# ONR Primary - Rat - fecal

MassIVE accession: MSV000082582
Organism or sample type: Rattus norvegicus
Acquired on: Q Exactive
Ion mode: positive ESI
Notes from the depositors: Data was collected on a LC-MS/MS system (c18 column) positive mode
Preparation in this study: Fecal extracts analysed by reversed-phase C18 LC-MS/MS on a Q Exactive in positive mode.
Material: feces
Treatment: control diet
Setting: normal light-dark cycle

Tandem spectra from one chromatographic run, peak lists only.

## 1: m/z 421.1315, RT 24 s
mass/charge  Rel. Int.
421.1316  100.0
126.0552  4.0
129.1018  2.9
145.1693  2.2
90.8976  1.7
94.9312  1.7
53.9608  1.5

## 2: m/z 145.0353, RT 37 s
mass/charge  Rel. Int.
84.9599  100.0
122.0193  86.9
102.9704  18.9
121.9661  8.9
97.0078  5.4
72.0810  4.1
120.9811  2.4
104.0088  2.2
62.9297  1.9
81.0338  1.8
85.9632  1.8
78.9974  1.6
126.9559  1.5
103.0547  1.4
116.9979  1.4
123.0229  1.2
87.1002  1.1
56.9651  1.0
86.0602  1.0

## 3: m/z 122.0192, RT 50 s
mass/charge  Rel. Int.
122.0193  100.0
84.9598  56.1
97.0078  21.8
102.9703  9.9
79.0183  8.1
95.0493  4.7
99.0032  4.5
100.0246  4.1
78.9973  2.8
56.9654  2.7
93.0701  2.6
62.9295  2.5
88.0233  2.3
116.9660  2.2
60.9035  2.0

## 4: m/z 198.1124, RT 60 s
mass/charge  Rel. Int.
198.1111  100.0
74.0969  25.6
152.1073  12.4
98.0602  11.4
115.9639  8.3
55.0548  7.5
98.0959  6.9
174.9854  6.5
55.0041  4.5

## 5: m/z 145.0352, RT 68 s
mass/charge  Rel. Int.
84.9599  100.0
122.0193  65.6
102.9703  14.5
121.9663  12.6
120.9809  3.4
97.0076  1.9
104.0089  1.8
71.9523  1.7
126.9558  1.4
62.9294  1.4
116.9662  1.3
86.9562  1.3
85.9634  1.0

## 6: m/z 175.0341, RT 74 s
mass/charge  Rel. Int.
146.0601  100.0
175.0342  15.1
151.9378  12.0
147.0633  11.3
156.1022  5.0
133.9272  4.8
125.0029  4.1
113.9637  3.2
132.0808  2.7
106.9921  2.7
159.8620  2.7
120.8439  2.6
162.1462  2.6
118.1252  2.6
68.9328  2.4
61.0909  2.1

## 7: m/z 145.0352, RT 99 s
mass/charge  Rel. Int.
84.9598  100.0
122.0193  70.7
102.9704  13.0
121.9661  12.8
97.0080  5.3
120.9813  4.3
126.9556  1.9
85.9636  1.6
104.0093  1.5
56.9653  1.5
71.9524  1.3
145.0365  1.2
78.9974  1.1
125.9865  1.1
62.9298  1.0

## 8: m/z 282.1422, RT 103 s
mass/charge  Rel. Int.
282.1421  100.0
89.0599  43.8
133.0862  16.8
264.0173  5.2
226.8928  5.1
234.1520  5.0
91.0208  4.5
208.8820  4.5
74.9340  3.5
105.9633  3.2

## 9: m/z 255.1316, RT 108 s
mass/charge  Rel. Int.
255.1318  100.0
232.9285  29.3
232.1215  8.3
158.9281  7.5
145.9971  6.7
85.0008  5.6

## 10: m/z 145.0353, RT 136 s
mass/charge  Rel. Int.
84.9598  100.0
122.0192  83.9
121.9662  19.9
102.9702  13.3
97.0077  5.9
117.0697  4.2
120.9808  3.9
56.9652  2.2
62.9294  1.8
85.9632  1.8
145.0350  1.3
100.1120  1.1
103.9553  1.1
104.0090  1.1
126.9555  1.0
71.9522  1.0

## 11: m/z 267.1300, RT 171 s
mass/charge  Rel. Int.
165.1027  100.0
207.1139  45.1
225.1237  33.4
207.1002  32.4
249.1100  12.9
183.1130  12.9
221.1174  6.8
250.0025  6.4
75.0267  4.3
178.0475  4.2
170.0685  3.5
142.1283  3.5
60.0526  2.9

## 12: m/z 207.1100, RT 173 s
mass/charge  Rel. Int.
84.9599  100.0
143.9971  28.4
165.1028  20.7
102.9703  16.0
125.9864  15.1
147.0808  6.8
207.1139  6.1
161.0966  3.2
120.9811  2.9
147.1167  2.7
149.0596  2.7
189.0900  2.5
119.0851  2.3
162.0076  2.3
105.0699  2.1
161.1325  2.0
179.1072  1.8
167.0130  1.5
111.0445  1.5
171.1160  1.5
93.0991  1.3

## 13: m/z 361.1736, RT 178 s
mass/charge  Rel. Int.
148.0734  100.0
234.1112  35.7
191.1156  24.4

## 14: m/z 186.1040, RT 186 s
mass/charge  Rel. Int.
186.1041  100.0
84.9598  33.8
88.0217  19.5
168.1383  5.5
102.9701  5.0
142.1687  3.0
83.0856  3.0

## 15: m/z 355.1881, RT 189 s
mass/charge  Rel. Int.
196.0972  100.0
126.0912  19.9
198.0764  13.6
197.1012  5.7
237.1610  4.9
83.0858  4.3
180.0658  3.6
212.0927  2.8
170.0793  2.8
226.8239  2.6
119.8978  2.5
202.7966  2.5
116.9955  2.4
117.9576  2.4
70.0658  2.2
87.9740  2.1

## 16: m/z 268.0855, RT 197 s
mass/charge  Rel. Int.
245.0700  100.0
263.0812  38.7
227.0592  36.5
207.1017  7.6
209.0472  6.4
147.0803  6.3
95.0929  3.9

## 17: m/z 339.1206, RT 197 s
mass/charge  Rel. Int.
75.0266  100.0
339.1194  73.6
126.0915  19.2
83.0857  4.9
52.0763  4.6
55.9396  4.4
61.0061  4.1
57.9403  4.0

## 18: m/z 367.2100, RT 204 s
mass/charge  Rel. Int.
367.2090  100.0
322.2123  33.5
331.1909  11.2
155.0866  6.6
51.9694  4.9

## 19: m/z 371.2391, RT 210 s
mass/charge  Rel. Int.
371.2421  100.0
353.1714  13.2
353.2488  8.2
254.9086  4.0
107.0856  3.4

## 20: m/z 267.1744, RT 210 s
mass/charge  Rel. Int.
267.1765  100.0
249.1644  37.6
207.1177  9.2
221.1321  8.3
197.0974  6.7
203.1447  6.4
107.0072  6.0
172.9323  5.9

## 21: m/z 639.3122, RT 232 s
mass/charge  Rel. Int.
345.1555  100.0
224.0660  83.7
212.0660  55.2
389.1451  44.6
514.2278  34.1
470.2383  15.5
639.3057  11.0
346.1584  10.7
515.2310  6.3
337.1505  3.4
390.1486  2.3
91.9124  2.1
213.0690  2.1
571.1789  1.9
424.3391  1.6
309.3552  1.6
329.1227  1.6
531.2191  1.5
174.8660  1.5
281.2458  1.4

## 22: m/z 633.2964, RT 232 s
mass/charge  Rel. Int.
383.1279  100.0
401.1388  51.3
508.2137  32.8
633.2969  21.5
254.0697  8.1
384.1304  6.7
383.1732  6.5
224.0600  5.9
333.2891  5.2
236.0614  5.1
497.0923  4.7
137.9262  4.3
74.0277  4.2
61.9494  3.7
52.9148  3.4
52.8933  3.1

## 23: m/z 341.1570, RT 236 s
mass/charge  Rel. Int.
341.1575  100.0
133.1008  2.2
105.0703  2.1
171.1172  2.0
95.0857  1.9
213.1645  1.8
119.0862  1.7
93.0700  1.6
81.0700  1.5
64.9354  1.4
52.9218  1.2

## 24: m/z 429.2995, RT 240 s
mass/charge  Rel. Int.
411.2893  100.0
159.1171  42.0
81.0701  40.9
157.1014  30.5
95.0856  28.9
253.1949  24.1
107.0856  23.3
180.1024  21.2
145.1013  21.1
133.1012  20.8
121.1015  20.5
147.1169  20.0
171.1175  18.0
183.1171  17.2
113.0960  16.6
365.2841  16.5
161.1334  16.4
105.0702  16.2
211.1487  16.1
93.0699  15.7
173.1330  15.5
185.1320  15.0
412.2900  13.3
143.0856  10.1
101.0599  10.1
239.1795  9.9
187.1485  9.8
199.1476  9.7

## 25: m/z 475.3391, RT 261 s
mass/charge  Rel. Int.
475.3424  100.0
453.2170  20.6
145.1007  3.4
230.8674  3.3
74.9482  3.1
84.9597  3.1
118.1068  3.1
66.0557  2.9
57.0829  2.3

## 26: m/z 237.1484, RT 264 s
mass/charge  Rel. Int.
237.1463  100.0
181.0862  54.1
191.1432  39.1
219.1387  28.7
159.1172  26.3
135.0807  22.0
177.1280  18.6
181.1019  15.5
95.0859  7.6
81.0699  6.5
93.0703  6.2
173.1331  5.9
107.0859  5.8
167.0706  5.5
119.0858  4.1
201.1290  3.9
55.0550  3.9
137.1315  3.9
121.0652  3.8
113.9582  3.2
207.8956  3.1
69.0702  2.9
55.0183  2.9
127.0227  2.7
82.1008  2.7

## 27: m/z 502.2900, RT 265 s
mass/charge  Rel. Int.
502.2972  100.0
140.0687  11.4
91.9134  8.5
116.0224  8.0
301.2903  7.9
129.0703  7.8
74.9575  6.6
52.9361  5.0

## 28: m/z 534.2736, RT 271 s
mass/charge  Rel. Int.
447.2426  100.0
511.2574  79.5
465.2520  66.0
429.2323  43.2
362.2318  30.6
493.2462  24.3
411.2218  19.4
466.2566  8.2
512.2595  8.2
448.2469  7.7
344.2219  6.2
201.9326  5.1
529.4026  4.9
480.3623  4.9
393.2134  4.1
74.1084  3.6

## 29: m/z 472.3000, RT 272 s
mass/charge  Rel. Int.
431.2771  100.0
432.2797  13.5
180.1021  12.4
95.0859  1.0
157.1016  1.0

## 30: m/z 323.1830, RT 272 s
mass/charge  Rel. Int.
323.1827  100.0
179.1061  5.2
95.0859  5.2
227.8950  4.4
259.9261  4.3
305.2162  4.2
81.9317  4.0
62.9819  3.7
67.0548  3.5
70.9176  3.5
52.0773  3.2

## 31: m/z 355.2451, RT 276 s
mass/charge  Rel. Int.
337.1776  100.0
355.2476  77.5
338.1809  13.2
269.1899  6.4
159.1170  5.3
81.0703  4.2
161.1328  4.0
147.1171  4.0
133.1012  3.8
337.2508  3.6
121.1015  3.6
95.0856  3.5
105.0700  3.5
213.1640  3.4
251.1806  3.2
119.0858  2.8
173.1328  2.8
145.1015  2.6
107.0857  2.6
199.1480  2.5
135.1172  2.5
270.0760  2.4
109.1015  2.3
185.1328  2.2
241.1956  1.8
93.0702  1.8
57.0706  1.7
254.2018  1.7

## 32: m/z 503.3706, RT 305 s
mass/charge  Rel. Int.
503.3722  100.0
315.1941  9.9
403.0322  9.5
391.3319  8.5
91.9135  8.2
80.0073  7.6
62.0681  6.0

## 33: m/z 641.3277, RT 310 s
mass/charge  Rel. Int.
224.0661  100.0
337.1499  61.5
212.0660  36.5
315.1678  18.1
349.1502  11.0
225.0693  4.8
338.1527  4.7
641.3292  1.8
213.0697  1.7

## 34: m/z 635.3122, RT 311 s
mass/charge  Rel. Int.
349.1437  100.0
367.1545  30.3
331.1344  17.7
224.0598  14.0
456.2161  12.9
350.1458  5.8
510.2278  5.6
385.1430  5.0
242.0710  4.3
140.0682  4.0
635.3110  4.0
508.5328  3.0
254.0720  2.7
574.2343  2.7
176.1067  2.6
294.9820  2.5
243.0107  2.5
92.9704  2.4
108.0685  2.1
51.9943  2.1

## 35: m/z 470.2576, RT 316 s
mass/charge  Rel. Int.
447.2422  100.0
429.2325  33.3
180.1017  11.7
448.2484  10.9
430.2352  8.3
80.9482  3.8
81.0701  2.1
171.8221  2.0
310.6689  1.8
213.1626  1.8
147.1177  1.7
182.8803  1.7
178.9865  1.6

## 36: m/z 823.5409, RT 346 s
mass/charge  Rel. Int.
449.2581  100.0
431.2481  80.9
413.2383  51.4
467.2687  17.2
450.2620  12.3
432.2485  4.6
302.3269  3.7
258.0727  3.6
328.8947  3.4
91.9106  3.4
150.8996  2.6

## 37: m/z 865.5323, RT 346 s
mass/charge  Rel. Int.
80.9482  100.0
473.2414  38.7
437.2643  16.9
474.2437  4.2
82.9450  3.0
91.9105  2.4
415.2865  1.2
438.2673  1.2
520.6834  1.1
797.2341  1.1
324.7374  1.0
153.1439  1.0

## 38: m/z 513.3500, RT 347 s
mass/charge  Rel. Int.
513.3568  100.0
449.2576  10.9
361.2343  10.8
495.3517  3.8
477.3438  3.6
441.2327  3.3
130.1012  3.1
128.0030  3.0
273.1834  2.9
473.3311  2.9
382.7534  2.8
328.6659  2.8
160.0561  2.8
359.9556  2.8
174.1552  2.8
86.1157  2.6

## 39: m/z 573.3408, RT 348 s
mass/charge  Rel. Int.
202.0839  100.0
315.1680  60.9
327.1690  34.9
437.2622  27.0
148.0736  23.4
146.0580  17.6
573.3438  5.6
147.1332  4.1
203.0864  4.1
184.0735  3.8
452.0763  3.8
67.9894  3.4

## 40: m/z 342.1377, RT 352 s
mass/charge  Rel. Int.
319.1216  100.0
189.0435  30.3
337.1326  27.6
301.1113  21.8
85.0651  10.9
171.0338  6.6
320.1247  5.0
207.0541  5.0
215.1806  4.6
201.0443  3.8
95.0856  3.8
217.1257  3.5
161.1322  3.1
122.9209  2.9
66.0714  2.2

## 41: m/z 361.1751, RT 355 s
mass/charge  Rel. Int.
361.1758  100.0
321.1834  28.5
343.1658  16.6
62.9821  2.8
151.1627  2.1
318.7661  2.0
305.7327  1.9
65.8879  1.5

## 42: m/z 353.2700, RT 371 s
mass/charge  Rel. Int.
353.2668  100.0
80.9482  13.7
90.9767  6.5
273.3297  3.8

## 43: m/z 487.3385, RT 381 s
mass/charge  Rel. Int.
369.7018  100.0
420.3467  95.3
174.8771  94.0
317.3356  92.4
77.0968  77.5
79.0148  75.4

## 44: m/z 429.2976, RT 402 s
mass/charge  Rel. Int.
429.2970  100.0
149.0963  15.3
337.7511  2.4
121.1013  2.3
295.6748  2.2
84.8865  2.2
80.9068  1.9

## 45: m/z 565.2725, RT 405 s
mass/charge  Rel. Int.
429.2973  100.0
158.9644  60.4
64.9778  13.8
430.3019  12.1
90.9768  5.2
155.0112  4.1
235.8338  3.5
331.7341  3.4
168.9344  3.3
129.0192  3.3
354.9422  3.3
297.8412  3.1
213.1330  3.1
231.2465  3.0
70.0115  2.8

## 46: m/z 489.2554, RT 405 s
mass/charge  Rel. Int.
421.2693  100.0
90.9769  30.6
82.9451  30.1
489.2573  19.9
80.9482  8.2
91.9117  6.3
422.2770  4.9
118.0788  3.5
326.9691  3.4
85.9209  3.2
57.0272  2.8

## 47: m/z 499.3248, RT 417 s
mass/charge  Rel. Int.
499.3179  100.0
90.9771  7.8
365.9781  7.3
209.2047  6.5
158.9647  6.4
350.6968  6.0
374.0970  5.8
115.8461  5.8
131.8605  5.0

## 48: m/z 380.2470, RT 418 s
mass/charge  Rel. Int.
339.2210  100.0
321.2097  57.2
357.2310  43.2
340.2245  6.6
289.1469  3.5
362.2330  3.4
203.0230  3.0
62.0564  2.8

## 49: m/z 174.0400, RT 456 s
mass/charge  Rel. Int.
132.0809  100.0
118.9676  78.6
151.9408  35.7
169.0354  25.0

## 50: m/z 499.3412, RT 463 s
mass/charge  Rel. Int.
90.9768  100.0
226.9513  51.2
158.9642  41.7
499.3388  15.5
370.2756  8.3
136.9875  6.9

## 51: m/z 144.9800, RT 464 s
mass/charge  Rel. Int.
121.9662  100.0
62.9295  18.8
103.9556  10.8
144.9822  5.5
122.9704  1.2
100.1118  1.2
